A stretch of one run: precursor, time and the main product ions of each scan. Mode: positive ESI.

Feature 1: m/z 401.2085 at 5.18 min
91.054	356
101.060	406
111.042	406
121.062	389
129.036	322
129.052	322
139.106	389
162.128	339
173.041	339
183.099	372
201.079	322
201.110	949
201.161	322
229.159	339
243.090	322
251.049	339
255.155	254
273.171	999
278.221	372
358.096	322
361.063	372
369.222	254
387.241	491
399.251	356
399.312	220

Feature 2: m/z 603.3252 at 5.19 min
125.094	71
171.102	96
172.106	64
227.127	641
228.132	128
229.134	80
245.133	96
246.146	78
261.110	202
294.728	64
365.133	302
366.134	128
367.133	92
367.712	62
397.220	422
401.212	119
415.231	999
416.234	259
417.238	78
549.300	99
550.308	73
567.315	286
568.319	197
569.274	78
569.321	66
585.325	490
586.324	190
587.322	66

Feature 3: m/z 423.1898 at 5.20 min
107.081	528
114.065	358
130.057	509
152.015	452
157.076	358
170.037	377
173.023	415
215.055	358
235.051	377
249.159	509
259.197	396
261.199	396
272.116	452
284.088	396
313.200	565
331.150	396
331.219	415
338.181	377
356.108	358
362.958	415
363.288	396
365.166	396
367.163	452
380.157	358
382.156	377
407.262	396
421.206	509
421.253	999

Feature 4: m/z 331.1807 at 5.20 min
95.050	108
95.089	163
97.063	152
105.033	410
105.068	207
109.100	163
123.115	112
125.096	176
135.116	200
137.096	129
139.109	176
147.118	213
149.059	999
150.062	274
153.129	129
155.105	406
165.127	132
193.122	135
207.136	135
211.132	132
247.083	122
249.217	129
259.206	122
277.214	782
278.219	176
279.227	149
295.226	623
296.230	359

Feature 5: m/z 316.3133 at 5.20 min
95.048	133
104.044	154
105.034	405
106.033	140
106.086	147
113.093	126
121.099	133
132.087	133
141.089	154
149.059	999
150.063	175
151.065	147
156.114	154
161.129	147
169.161	182
171.099	133
205.119	161
225.052	161
239.169	154
241.134	133
255.180	133
261.218	154
265.088	133
280.234	147
281.200	140
283.194	140
296.232	133
299.162	189

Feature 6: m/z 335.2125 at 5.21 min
133.101	244
149.058	450
150.063	457
195.099	824
196.106	336
277.215	442
333.168	259
333.202	999

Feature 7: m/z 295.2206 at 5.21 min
93.069	94
95.085	153
105.071	79
107.087	74
109.100	133
121.100	94
123.118	84
125.096	140
135.081	145
135.117	183
137.096	199
139.111	99
147.117	89
149.132	151
151.109	100
153.094	79
155.108	104
161.132	153
171.098	125
189.111	175
207.136	97
241.193	94
249.220	115
257.247	76
259.205	183
275.255	91
277.215	999
278.217	175

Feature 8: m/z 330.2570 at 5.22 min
95.048	74
105.031	86
105.068	128
109.099	128
121.099	102
123.114	126
125.094	128
135.119	76
139.110	296
147.116	89
149.058	406
149.131	126
155.105	462
173.115	165
193.120	152
195.137	97
207.136	118
208.140	116
211.130	354
229.072	84
230.073	89
231.207	89
247.082	115
259.203	154
277.215	642
278.217	341
295.225	999
296.230	242

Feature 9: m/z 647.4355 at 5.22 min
335.219	999
336.221	200
337.103	127
337.226	31

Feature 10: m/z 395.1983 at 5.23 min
105.033	211
123.043	42
177.090	999
178.093	157
201.112	114
273.168	125
377.195	62

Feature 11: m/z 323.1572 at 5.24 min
103.052	63
105.068	109
107.049	114
109.028	61
115.051	78
129.072	83
132.050	61
133.063	229
134.070	61
147.079	131
147.113	61
151.073	195
160.089	68
161.064	92
165.068	102
176.082	229
185.094	158
190.078	107
198.101	100
217.118	97
230.123	78
243.096	78
269.116	70
285.278	168
303.281	156
321.108	999
321.201	292
323.162	737

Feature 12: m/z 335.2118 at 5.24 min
105.033	252
106.035	187
126.094	252
146.107	209
149.058	395
149.097	242
150.064	274
155.109	242
165.019	209
168.054	242
204.067	296
204.152	274
242.127	252
247.205	231
272.884	242
277.177	220
277.214	252
280.233	637
305.200	231
311.119	209
319.145	220
319.279	209
321.310	187
333.201	999

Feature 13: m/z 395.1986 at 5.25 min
105.033	160
177.090	999
178.094	74
201.111	59
273.168	144
377.195	67

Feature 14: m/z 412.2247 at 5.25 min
105.033	143
177.090	999
178.093	120
195.100	31
201.111	111
273.168	114
377.193	64

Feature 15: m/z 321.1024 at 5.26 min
104.963	873
105.034	999
105.069	957
160.985	832
163.043	915
185.103	999
191.020	832
199.141	791
230.987	791
239.243	873
244.098	957
245.152	832
249.188	915
276.113	873
298.155	999
307.148	791
308.037	915

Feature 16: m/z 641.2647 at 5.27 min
95.087	978
96.088	562
115.051	458
119.084	479
128.059	479
129.069	812
130.072	500
142.076	541
145.098	812
157.099	479
159.116	812
162.095	520
170.107	999
173.130	520
179.085	562
197.051	479
199.149	749
265.156	500
335.222	708
337.095	749
337.209	541
402.482	479
412.192	479
413.255	562
437.769	562
560.280	520
561.281	791
581.265	583

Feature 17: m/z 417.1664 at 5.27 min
109.101	324
116.049	662
119.085	999
127.148	285
135.078	285
139.150	298
141.953	350
162.135	324
172.122	272
173.116	311
177.093	260
178.105	298
193.199	272
211.090	324
214.088	350
215.058	298
224.140	402
237.089	260
260.232	298
288.083	260
355.206	311
363.049	298
363.314	260
381.361	285
394.963	311
397.357	285
399.087	260
415.208	272

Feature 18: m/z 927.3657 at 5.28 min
107.053	68
117.067	100
149.100	79
225.130	71
237.079	79
247.144	106
295.333	117
411.938	79
501.237	71
521.304	71
565.963	90
566.963	76
567.260	84
567.971	81
642.326	68
677.987	76
678.969	136
687.306	81
787.380	76
922.038	73
923.012	999
923.425	73
924.015	491
925.016	100
925.035	95
925.348	73
925.390	81
927.380	592

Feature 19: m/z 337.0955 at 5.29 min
107.048	50
115.052	56
121.095	48
123.015	46
123.085	54
126.099	48
141.071	69
146.068	43
152.061	48
167.081	52
170.070	50
174.071	56
175.069	83
180.143	52
183.109	52
185.054	48
189.106	50
200.085	56
239.233	54
241.083	85
241.159	56
243.098	115
248.081	48
273.223	48
289.154	46
321.308	46
322.292	69
335.218	999

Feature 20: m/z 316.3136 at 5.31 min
105.033	395
106.072	71
106.087	74
124.117	80
131.083	67
147.113	64
149.058	999
150.063	196
162.832	74
163.078	64
167.982	67
173.128	80
177.096	67
185.021	64
203.185	71
209.142	86
221.129	64
236.125	67
250.999	67
263.233	67
273.049	71
275.198	71
280.161	71
283.192	77
284.135	77
298.303	123
299.237	77
314.043	71

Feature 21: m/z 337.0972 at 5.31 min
93.072	72
119.077	72
121.071	69
153.039	86
153.076	90
154.081	69
165.088	69
173.058	83
178.078	83
182.083	79
217.130	86
229.088	69
238.146	79
241.066	76
243.092	76
244.097	65
306.128	86
317.210	83
335.217	999

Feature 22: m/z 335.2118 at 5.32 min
105.033	154
115.112	181
123.114	161
135.049	168
149.059	892
150.062	805
153.122	154
165.167	141
192.182	168
195.100	248
196.072	154
215.055	161
220.152	154
229.075	168
239.175	161
243.105	168
245.233	141
247.086	215
251.081	141
275.159	141
277.134	201
283.104	154
308.135	148
308.252	181
310.183	148
316.323	154
333.132	181
333.203	999

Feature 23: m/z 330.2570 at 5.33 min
105.033	208
106.040	42
109.101	71
121.101	45
129.065	49
139.111	50
141.094	51
141.127	45
149.058	999
150.062	109
155.105	202
156.108	45
163.149	34
165.124	75
173.116	122
181.118	53
191.190	34
192.089	36
193.120	81
229.074	39
231.202	40
239.240	38
268.270	44
277.213	217
278.218	53
279.221	45
293.209	46
295.226	89

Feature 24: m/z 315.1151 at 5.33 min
105.033	352
107.040	31
109.097	34
149.059	999
150.063	194
155.106	69
159.121	33
173.118	67
177.093	42
257.070	33
271.264	33
272.012	33
277.215	34
279.154	31
279.228	46

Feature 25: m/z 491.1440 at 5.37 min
105.033	99
149.059	148
334.096	999
335.098	95
371.079	51
475.105	115

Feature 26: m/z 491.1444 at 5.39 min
105.032	126
149.059	146
267.053	41
334.095	999
335.098	85
371.080	52
389.089	43
475.105	85
476.108	55

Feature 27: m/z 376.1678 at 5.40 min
105.032	195
106.036	35
149.059	999
150.062	102

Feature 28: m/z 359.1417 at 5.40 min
105.032	352
106.037	59
149.059	999
150.061	169
163.075	49
221.979	31

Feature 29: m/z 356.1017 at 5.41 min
105.033	128
106.035	32
109.009	38
116.049	35
138.132	32
149.059	999
163.073	56
197.008	35
199.149	32
208.057	41
267.053	31
291.036	34
292.052	37
326.909	32
332.211	40
335.226	31
354.080	55
354.267	40
354.313	52
356.107	146

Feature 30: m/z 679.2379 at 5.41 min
105.071	65
124.987	60
173.992	60
175.111	55
178.997	55
183.098	53
201.124	75
211.145	55
233.116	60
249.147	55
293.211	53
318.715	88
323.231	58
333.956	53
337.103	640
338.107	148
350.983	55
351.122	55
365.134	999
365.230	58
365.443	53
366.138	241
367.138	83
381.130	55
383.206	58
399.063	58
522.326	65
677.435	60

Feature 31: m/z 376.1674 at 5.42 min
105.033	294
149.059	999
150.063	153
337.106	37

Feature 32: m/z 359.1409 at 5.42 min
101.084	54
105.032	472
106.034	52
107.016	69
109.099	54
116.053	69
118.064	63
141.071	69
149.059	879
149.941	60
150.060	63
151.068	63
153.090	63
162.102	63
163.073	999
164.078	149
190.994	72
202.160	60
213.065	72
215.143	63
277.207	57
298.145	69
318.136	57
321.115	97
323.103	60
344.321	54
357.203	54

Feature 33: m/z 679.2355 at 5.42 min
133.099	48
184.087	61
190.116	55
216.076	52
263.124	50
263.153	50
270.110	52
303.060	50
337.104	576
338.105	182
339.107	75
342.325	48
363.667	48
365.134	999
365.234	48
366.048	50
366.135	348
367.146	84
367.689	59
370.125	55
383.135	52
385.158	55
394.299	50
447.162	57
520.301	55
612.300	50
638.366	50
677.368	77

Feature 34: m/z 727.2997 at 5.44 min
105.073	354
117.071	247
121.097	247
129.067	494
131.081	258
133.099	462
151.114	258
155.080	333
157.106	290
158.099	247
169.099	408
203.139	247
225.163	483
226.163	623
251.128	301
277.012	269
285.177	290
337.107	999
361.112	258
405.227	376
411.232	333
422.909	269
427.203	333
472.220	258
487.245	408
494.702	258
503.070	258
570.333	258

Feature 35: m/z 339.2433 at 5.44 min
337.103	999

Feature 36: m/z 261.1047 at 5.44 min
105.069	531
107.088	425
121.100	425
125.095	999
143.109	489
163.143	404
165.123	446
171.102	446
187.148	468
189.114	468
190.116	446
193.168	446
197.194	531
203.182	340
217.121	468
225.145	531
225.183	638
247.089	489
259.172	361
259.204	404

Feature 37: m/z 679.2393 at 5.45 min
110.073	54
123.076	48
133.101	48
163.073	54
217.197	57
224.939	46
228.096	46
271.192	50
295.183	46
300.181	46
321.208	50
325.211	67
337.102	492
338.105	98
338.228	63
339.246	46
352.221	48
361.217	48
362.251	57
365.133	999
366.139	270
366.250	50
407.234	50
438.252	50
456.230	48
457.186	48
469.261	61
526.259	63

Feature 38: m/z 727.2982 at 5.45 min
105.071	300
133.057	312
133.103	312
143.081	412
156.088	362
157.097	287
159.084	300
195.098	312
201.096	325
226.165	474
233.050	337
245.078	300
261.179	300
283.117	337
287.190	387
337.104	999
339.176	300
345.211	599
367.189	462
427.207	524
435.100	300
463.135	337
487.230	350
526.259	337
558.210	325
647.319	412
724.370	649
725.310	337

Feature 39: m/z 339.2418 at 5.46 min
337.104	999

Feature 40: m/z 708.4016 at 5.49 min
111.044	889
129.052	221
201.110	704
273.171	757
285.184	205
321.126	131
345.203	216
365.134	258
366.137	137
393.219	147
393.255	279
401.215	447
402.221	268
437.079	137
441.210	242
473.275	531
474.269	273
491.298	163
492.289	189
495.260	168
601.315	520
602.324	289
673.375	999
674.374	500
675.413	142
691.393	337
692.376	174
705.387	147

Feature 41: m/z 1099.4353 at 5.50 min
97.098	301
105.068	542
129.071	397
141.067	506
143.081	337
149.095	385
193.096	313
207.115	445
247.133	325
251.142	301
279.170	590
297.140	313
310.162	301
417.240	349
478.268	445
679.316	710
739.326	530
799.345	313
800.362	313
803.743	313
859.365	626
919.390	409
919.409	518
920.394	385
979.399	361
1040.417	373
1095.482	999
1097.496	373

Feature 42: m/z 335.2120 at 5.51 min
105.033	382
106.035	117
110.974	123
119.084	123
123.039	142
130.152	130
149.059	931
150.062	999
151.070	148
172.112	148
175.103	142
189.076	160
202.115	123
254.051	123
261.038	136
263.017	154
264.092	130
278.098	160
284.088	123
303.296	136
320.207	148
321.094	123
321.265	148
325.128	148
333.165	117
333.203	524

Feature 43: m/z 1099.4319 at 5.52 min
145.098	344
167.082	287
193.098	278
209.133	246
257.126	295
266.164	221
270.133	238
274.170	254
279.181	221
283.141	229
299.184	270
357.218	311
358.227	246
417.239	377
477.265	385
537.290	246
619.276	459
630.264	238
739.327	344
799.345	999
800.349	385
859.369	606
919.406	475
979.414	352
980.416	303
1039.420	238
1095.504	328
1097.520	254

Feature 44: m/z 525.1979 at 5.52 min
106.047	742
127.108	656
144.059	714
149.095	628
150.092	599
187.080	628
190.124	628
191.940	571
235.133	599
243.152	542
261.109	970
261.227	742
262.112	656
270.097	628
271.114	542
274.117	714
291.183	571
295.111	656
330.138	628
337.100	999
351.188	542
354.006	771
368.250	628
369.196	571
373.134	542
409.142	542
442.227	542
451.325	542

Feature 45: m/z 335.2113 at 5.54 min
105.034	189
117.057	99
119.084	90
122.064	95
123.116	95
149.059	428
150.062	630
151.063	108
151.095	95
180.146	85
181.126	90
197.151	117
207.209	95
222.091	112
245.230	126
253.256	103
258.238	85
275.192	95
280.238	95
281.237	122
291.030	90
296.078	90
299.200	99
299.254	90
315.186	126
317.158	90
333.204	999
333.288	99

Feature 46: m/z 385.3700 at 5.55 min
95.029	58
99.079	58
107.086	73
109.101	64
130.156	70
163.149	70
175.111	73
181.124	70
195.138	61
221.227	70
222.942	61
239.240	61
245.143	73
258.088	64
261.218	125
262.231	61
262.940	79
269.248	67
296.292	999
297.297	240
298.295	70
301.091	73
309.113	58
337.187	61
352.191	61
367.277	64
383.216	79
383.280	76

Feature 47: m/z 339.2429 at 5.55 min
194.164	35
257.252	30
337.103	999
337.230	86

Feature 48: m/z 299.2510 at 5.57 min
97.102	90
99.119	87
109.097	87
115.074	101
127.148	87
137.131	188
141.127	231
149.121	90
155.140	209
163.076	105
167.138	126
177.172	90
203.173	119
237.033	94
239.231	299
241.156	115
241.239	94
245.226	270
246.226	133
254.247	119
257.247	999
258.251	216
263.235	105
275.260	325
276.257	213
279.233	224
281.245	267
297.222	141

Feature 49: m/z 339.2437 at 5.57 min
279.198	30
337.103	999
337.198	38
337.230	31
339.249	215

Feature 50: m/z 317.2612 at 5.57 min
97.104	70
105.032	466
106.035	100
109.105	67
123.109	64
135.079	73
135.113	59
141.129	79
149.058	999
149.100	79
149.134	62
150.063	85
151.109	62
155.104	62
155.143	135
157.120	59
183.141	56
191.112	56
193.157	59
199.124	85
201.166	56
211.203	67
217.156	70
263.241	62
281.167	64
299.251	105
300.267	62
315.235	62

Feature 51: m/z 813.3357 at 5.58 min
91.056	463
111.081	444
129.052	425
141.067	555
147.101	481
155.088	536
167.078	722
169.085	463
171.114	463
174.055	444
183.114	999
184.122	425
195.119	463
251.178	869
257.076	500
311.204	425
347.190	425
503.309	425
513.251	611
573.269	574
634.284	722
646.879	444
732.341	536
733.352	574
766.362	481
770.539	463
809.386	703
810.392	666

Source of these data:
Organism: Homo sapiens
MS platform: maXis
Run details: material: skin swab
Title: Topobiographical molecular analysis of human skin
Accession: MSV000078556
